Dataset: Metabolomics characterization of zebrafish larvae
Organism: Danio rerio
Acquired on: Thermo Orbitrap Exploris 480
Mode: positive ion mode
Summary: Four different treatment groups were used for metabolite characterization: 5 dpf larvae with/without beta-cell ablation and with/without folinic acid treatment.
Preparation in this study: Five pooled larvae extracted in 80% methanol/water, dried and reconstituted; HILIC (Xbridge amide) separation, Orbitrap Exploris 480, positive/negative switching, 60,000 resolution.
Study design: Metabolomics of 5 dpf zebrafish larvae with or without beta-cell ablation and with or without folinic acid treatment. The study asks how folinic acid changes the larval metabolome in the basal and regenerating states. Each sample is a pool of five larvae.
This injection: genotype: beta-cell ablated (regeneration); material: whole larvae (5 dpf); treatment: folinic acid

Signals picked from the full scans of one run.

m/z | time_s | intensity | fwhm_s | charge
183.186 | 377 | 2.7e5 | 3 | -
459.282 | 377 | 2.6e5 | 4 | -
397.129 | 377 | 2.4e5 | 5 | -
286.311 | 377 | 2.1e5 | 5 | -
274.274 | 377 | 1.9e5 | 7 | -
272.186 | 377 | 1.6e5 | 3 | -
439.292 | 377 | 1.3e5 | 4 | -
426.405 | 377 | 1.3e5 | 3 | -
226.119 | 377 | 1.1e5 | 5 | -
325.321 | 377 | 1.1e5 | 3 | -
452.421 | 377 | 1.1e5 | 4 | -
807.673 | 377 | 1.1e5 | 5 | -
352.124 | 377 | 8.2e4 | 3 | -
294.145 | 378 | 5.2e5 | 3 | -
229.182 | 378 | 3.6e5 | 4 | -
318.202 | 378 | 2.6e5 | 4 | -
346.055 | 378 | 2.2e5 | 14 | -
224.057 | 378 | 2.0e5 | 27 | -
306.049 | 378 | 1.5e5 | 15 | -
221.096 | 378 | 1.5e5 | 5 | -
261.145 | 378 | 1.3e5 | 7 | -
341.353 | 378 | 1.2e5 | 5 | -
182.081 | 378 | 1.2e5 | 20 | -
304.187 | 378 | 9.5e4 | 7 | -
409.242 | 378 | 8.8e4 | 3 | -
228.179 | 378 | 8.2e4 | 3 | -
297.081 | 378 | 8.1e4 | 59 | -
112.051 | 379 | 4.8e5 | 14 | -
119.060 | 379 | 9.4e4 | 3 | -
487.288 | 379 | 8.8e4 | 4 | -
222.112 | 379 | 7.9e4 | 43 | -
213.116 | 379 | 4.4e5 | 4 | -
252.123 | 379 | 3.6e5 | 10 | -
328.223 | 379 | 3.6e5 | 6 | 1
292.129 | 379 | 2.6e5 | 5 | -
318.081 | 379 | 1.8e5 | 12 | -
355.369 | 380 | 4.1e5 | 4 | 1
274.101 | 380 | 4.0e5 | 3 | 1
314.207 | 380 | 3.4e5 | 4 | 1
296.158 | 380 | 1.6e5 | 4 | -
